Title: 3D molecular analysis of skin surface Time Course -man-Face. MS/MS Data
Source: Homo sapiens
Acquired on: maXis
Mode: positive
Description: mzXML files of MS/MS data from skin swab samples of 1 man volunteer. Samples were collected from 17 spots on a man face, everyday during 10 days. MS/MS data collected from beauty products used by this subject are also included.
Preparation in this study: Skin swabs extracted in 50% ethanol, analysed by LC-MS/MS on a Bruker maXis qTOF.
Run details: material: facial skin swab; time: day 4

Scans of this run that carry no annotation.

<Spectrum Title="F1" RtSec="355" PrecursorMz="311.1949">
<mz_values>91.0521 133.0959 187.0248 193.1162 207.8324 220.1409 223.1335 225.2255 263.1242 266.2794 271.2718 277.2163 291.2139 292.2201 293.2008 295.2184 296.2959 297.2978 299.0609 309.1607 309.1978</mz_values>
<intensity_values>130 142 138 261 60 138 86 119 104 145 183 138 82 168 145 142 999 168 41 89 205</intensity_values>
</Spectrum>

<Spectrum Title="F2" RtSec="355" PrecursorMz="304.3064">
<mz_values>90.1107 212.2277 219.0938 225.1807 243.2088 263.7767 284.2995 289.1424 302.3051</mz_values>
<intensity_values>673 922 845 461 692 999 557 615 922</intensity_values>
</Spectrum>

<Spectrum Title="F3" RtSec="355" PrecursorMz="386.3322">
<mz_values>102.9915 175.1033 202.9776 205.1554 235.8990 243.1529 244.1844 269.2451 298.2904 307.1657 310.1624 327.2552 328.2497 349.1440 367.1354 367.1621 372.3594 380.2627 383.2648 384.2083 384.2793 384.3058</mz_values>
<intensity_values>952 492 460 650 825 634 698 523 650 523 619 523 476 999 460 571 920 730 523 571 508 619</intensity_values>
</Spectrum>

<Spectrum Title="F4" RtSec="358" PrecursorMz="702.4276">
<mz_values>205.1214 212.0603 225.0077 233.1164 245.1839 287.1931 296.2934 297.1711 343.1824 358.1506 428.9345 431.2955 517.2635 517.3224 551.7656 659.3663 688.0724 691.9360 699.4418 699.9083 699.9483 700.0695</mz_values>
<intensity_values>574 616 629 588 657 671 588 561 588 602 602 712 588 684 588 629 725 574 999 574 725 616</intensity_values>
</Spectrum>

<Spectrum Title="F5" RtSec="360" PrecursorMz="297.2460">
<mz_values>127.0603 131.0942 135.0131 159.1223 193.1659 207.1700 225.1836 241.1520 251.2006 252.2332 257.2445 271.2014 275.2513 279.2413 295.1953 295.2223</mz_values>
<intensity_values>530 636 636 666 711 227 696 484 515 439 681 348 545 863 651 999</intensity_values>
</Spectrum>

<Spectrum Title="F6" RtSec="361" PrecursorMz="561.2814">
<mz_values>138.0947 142.9382 149.0947 193.0802 221.1607 237.0619 239.0857 240.2349 265.1003 346.2120 349.2443 358.1678 382.1666 386.2082 399.1731 439.6891 441.3163 478.1433 504.3040 544.3287 544.3798 559.3365</mz_values>
<intensity_values>482 449 482 999 561 505 539 449 482 438 494 595 550 482 954 505 707 595 505 516 460 449</intensity_values>
</Spectrum>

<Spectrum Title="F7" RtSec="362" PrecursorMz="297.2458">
<mz_values>147.1135 216.8020 218.8170 236.2018 247.2012 257.2429 277.1071 295.1536 295.2236 297.2419</mz_values>
<intensity_values>113 44 73 113 150 190 146 117 432 999</intensity_values>
</Spectrum>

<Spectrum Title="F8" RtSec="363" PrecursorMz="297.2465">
<mz_values>179.1027 181.0738 189.1758 192.1466 203.1760 215.1405 219.2027 235.1353 257.1629 257.2430 258.2429 262.2209 279.2247 283.2567 295.1534 295.2525</mz_values>
<intensity_values>999 803 981 731 607 482 767 571 856 731 660 268 749 607 892 785</intensity_values>
</Spectrum>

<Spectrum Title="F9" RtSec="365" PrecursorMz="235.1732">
<mz_values>123.1138 135.0502 164.1527 179.1067 182.1602 206.1116 233.1619 235.1733</mz_values>
<intensity_values>270 179 92 229 175 237 166 999</intensity_values>
</Spectrum>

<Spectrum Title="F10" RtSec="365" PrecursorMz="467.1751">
<mz_values>112.9680 131.9503 131.9800 174.0934 221.1402 260.1175 273.2424 299.1677 319.2612 346.1678 385.2971 387.2143 389.2614 399.1790 401.1848 419.2451 421.2239 424.2152 446.9222 447.3052 465.1637 465.2881</mz_values>
<intensity_values>369 467 319 279 328 385 336 352 336 336 311 279 508 999 319 303 352 328 360 287 344 311</intensity_values>
</Spectrum>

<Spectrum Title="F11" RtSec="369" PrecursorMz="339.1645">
<mz_values>105.8877 110.1488 142.9354 144.9295 160.9501 162.9459 205.9056 209.2030 211.1102 265.2233 275.2609 283.7490 297.2974 299.1591 300.1613 306.3078 319.2215 325.9886 337.0628 337.1068 337.2373 337.2711</mz_values>
<intensity_values>185 200 904 225 245 170 250 170 170 265 240 200 210 999 195 210 195 220 225 240 230 180</intensity_values>
</Spectrum>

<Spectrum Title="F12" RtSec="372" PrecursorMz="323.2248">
<mz_values>79.1080 107.1058 210.1945 265.2427 283.0890 303.3056 305.1351 307.1549 321.2034 321.2492</mz_values>
<intensity_values>481 721 851 684 647 832 481 610 481 999</intensity_values>
</Spectrum>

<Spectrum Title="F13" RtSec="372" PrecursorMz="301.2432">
<mz_values>85.8802 107.0893 111.1118 176.8668 180.0280 191.1758 196.9070 209.1931 227.2009 255.1972 267.1164 282.2491 282.3164 283.2195 283.2494 284.2287 298.3458 298.7027 299.1642 299.2224 299.2774 299.3478</mz_values>
<intensity_values>173 693 387 449 479 754 377 581 469 377 51 255 459 408 520 367 408 367 469 255 459 999</intensity_values>
</Spectrum>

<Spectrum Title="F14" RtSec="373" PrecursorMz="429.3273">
<mz_values>164.9825 193.9219 201.1894 224.7389 270.2486 317.1947 323.3087 325.3174 340.7016 350.1191 365.1323 369.1518 371.1660 372.1636 384.1342 387.2025 405.9246 412.1800 421.7877 426.2919 426.3412 427.2541</mz_values>
<intensity_values>574 623 868 360 410 311 852 639 770 524 590 491 606 590 557 819 410 344 999 475 655 737</intensity_values>
</Spectrum>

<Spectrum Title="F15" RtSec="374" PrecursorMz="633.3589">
<mz_values>90.8927 142.9381 257.2588 283.2367 299.2675 318.1596 321.2450 322.8559 339.1570 339.2154 340.1535 341.1414 341.1631 365.1415 366.1218 367.1469 379.1302 425.3391 474.6552 537.9536 599.9215 631.4165</mz_values>
<intensity_values>75 80 78 102 78 76 78 85 999 80 213 69 113 93 93 88 103 91 102 100 85 86</intensity_values>
</Spectrum>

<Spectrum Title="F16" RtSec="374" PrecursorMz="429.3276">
<mz_values>99.0408 125.0602 127.0849 131.9707 136.9160 200.0982 207.1327 226.9341 257.2298 294.9344 310.1831 317.1696 317.2086 328.1628 339.1549 349.1187 361.2252 365.1243 403.1301 411.3799 412.8709 427.2783</mz_values>
<intensity_values>816 766 783 566 583 666 549 783 533 583 733 682 832 616 750 799 666 883 649 566 999 733</intensity_values>
</Spectrum>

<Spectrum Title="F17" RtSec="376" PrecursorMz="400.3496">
<mz_values>189.0577 189.1589 228.1902 233.2312 240.2530 257.2677 271.1190 273.1776 283.2576 296.2939 313.2328 317.6584 328.6853 339.1583 340.1572 341.2580 356.8387 360.6877 385.2888 394.2120 398.4477 398.6781</mz_values>
<intensity_values>441 324 288 351 441 279 450 405 414 333 306 324 351 999 549 576 387 306 360 450 297 333</intensity_values>
</Spectrum>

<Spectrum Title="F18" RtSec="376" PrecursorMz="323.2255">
<mz_values>125.8671 159.0090 183.1496 211.1996 253.1091 257.1241 264.2450 267.2722 287.2428 307.2278 313.9447 321.1051 321.2366</mz_values>
<intensity_values>796 521 840 536 637 724 681 435 579 579 637 232 999</intensity_values>
</Spectrum>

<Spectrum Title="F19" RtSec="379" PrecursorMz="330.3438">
<mz_values>125.1270 133.1554 180.1882 188.1859 226.2239 250.0409 254.2346 268.2626 268.2886 271.1520 271.1750 288.7800 289.1502 294.3129 297.8502 310.3162 312.3228 313.3349 317.7155</mz_values>
<intensity_values>359 56 561 292 550 606 236 449 438 415 617 662 415 842 348 393 999 438 550</intensity_values>
</Spectrum>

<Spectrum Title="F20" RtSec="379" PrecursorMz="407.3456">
<mz_values>139.0739 144.9990 149.0557 169.1966 180.8862 239.1495 241.1580 257.2393 258.2426 288.8307 302.2700 318.2266 333.3133 339.1578 340.1524 340.1759 341.2009 352.7153 357.1704 389.2215 404.7620 405.2917</mz_values>
<intensity_values>280 318 310 371 310 764 333 492 272 303 333 295 325 999 325 371 295 303 288 371 408 303</intensity_values>
</Spectrum>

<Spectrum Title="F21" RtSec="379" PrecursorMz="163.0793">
<mz_values>76.0300 95.0878 105.0317 105.0497 105.1027 106.9019 135.1055 143.9989 161.1092</mz_values>
<intensity_values>533 999 666 650 183 433 583 682 400</intensity_values>
</Spectrum>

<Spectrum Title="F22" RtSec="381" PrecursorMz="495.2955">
<mz_values>179.0994 189.1149 205.0207 217.1969 226.9544 227.2027 245.1485 290.1778 312.7323 315.1762 339.1558 343.2103 369.1580 371.1645 418.2374 436.3219 463.2406 477.3586 484.8060 485.3058 493.2698 493.3204</mz_values>
<intensity_values>500 630 583 678 381 999 535 535 761 381 535 595 404 523 821 369 642 737 619 607 428 856</intensity_values>
</Spectrum>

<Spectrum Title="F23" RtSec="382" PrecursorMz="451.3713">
<mz_values>133.0865 137.0650 154.9644 177.1130 186.1193 211.1016 213.1452 217.2004 252.9447 257.2524 283.1730 315.1912 328.2384 336.2047 339.1569 340.1729 391.3920 393.3593 426.4722 431.2905 448.3406 449.2828</mz_values>
<intensity_values>626 610 525 999 728 661 626 898 745 762 661 525 525 576 593 559 745 881 762 559 593 661</intensity_values>
</Spectrum>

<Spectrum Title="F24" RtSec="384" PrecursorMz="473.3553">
<mz_values>105.0659 107.0809 143.0831 158.0167 227.2036 233.1947 236.1461 237.8834 283.8560 335.1942 337.2452 339.1516 353.1039 362.3073 367.1155 369.7170 390.1483 407.1395 408.1497 409.1500 433.1852 471.3321</mz_values>
<intensity_values>417 494 417 406 428 516 428 472 373 417 373 999 395 450 384 450 560 439 505 406 417 516</intensity_values>
</Spectrum>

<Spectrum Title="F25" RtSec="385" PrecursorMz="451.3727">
<mz_values>107.0871 151.0963 177.1234 178.1208 199.0912 210.9192 257.2519 281.1731 283.1694 301.2731 305.2355 315.7918 353.3732 363.3197 369.2541 409.1782 411.1654 430.1931 431.3644 435.3336 449.2213 449.2888</mz_values>
<intensity_values>275 328 297 359 343 328 999 275 846 282 366 404 297 297 343 381 275 420 328 313 420 839</intensity_values>
</Spectrum>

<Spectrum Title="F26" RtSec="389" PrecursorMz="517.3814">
<mz_values>95.0860 121.0991 189.0991 233.0675 239.0980 245.1462 265.1490 311.2533 335.1876 381.1129 451.2197 496.3351 498.3147 514.5822 514.6273 514.8051 514.9659 515.2505 515.2963 515.3409 515.3834 515.4358</mz_values>
<intensity_values>672 934 688 672 754 770 803 999 623 655 704 786 999 983 786 639 737 901 917 672 917 737</intensity_values>
</Spectrum>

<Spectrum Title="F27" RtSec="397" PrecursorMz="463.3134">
<mz_values>169.1186 264.2550 281.9616 312.9514 324.0152 324.8469 325.2560 330.2753 363.1796 377.1927 395.1298 405.2547 424.2696 424.7723 425.2742 431.2203 431.7206 431.7826 448.3027 450.8896 460.3677 461.2912</mz_values>
<intensity_values>370 362 405 336 431 370 405 353 336 577 379 336 999 784 379 431 422 396 362 345 388 568</intensity_values>
</Spectrum>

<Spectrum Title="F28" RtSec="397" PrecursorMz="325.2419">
<mz_values>110.0715 117.0465 119.0859 128.9698 134.9736 168.0952 223.0233 236.9698 237.8469 263.2304 273.2240 278.9750 279.2278 281.2116 281.2435 283.2632 285.1925 285.2765 307.1444 309.2198 323.1917 323.2575</mz_values>
<intensity_values>493 265 421 457 313 433 337 518 650 445 373 421 289 614 530 409 614 361 277 505 470 999</intensity_values>
</Spectrum>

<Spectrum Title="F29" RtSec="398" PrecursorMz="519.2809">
<mz_values>213.2120 234.0681 278.1413 303.1739 307.1514 329.2055 371.2805 381.2137 383.2760 389.2844 396.2264 438.2209 456.1794 468.2905 468.7914 469.2983 479.3057 501.0015 516.3666 516.9548 517.3250 517.3685</mz_values>
<intensity_values>302 221 295 315 422 342 208 268 255 221 375 375 282 523 664 329 335 322 242 282 375 999</intensity_values>
</Spectrum>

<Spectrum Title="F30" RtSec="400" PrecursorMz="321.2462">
<mz_values>103.8618 112.9192 169.1861 174.0959 202.2097 245.2085 267.2141 274.2516 275.1522 278.2045 278.2975 285.1692 306.2628 307.2527 311.2006 316.2842 316.6666 318.2517 319.1471 319.2210 319.3569</mz_values>
<intensity_values>99 96 122 107 146 69 80 96 93 109 93 64 117 109 120 37 32 37 72 999 104</intensity_values>
</Spectrum>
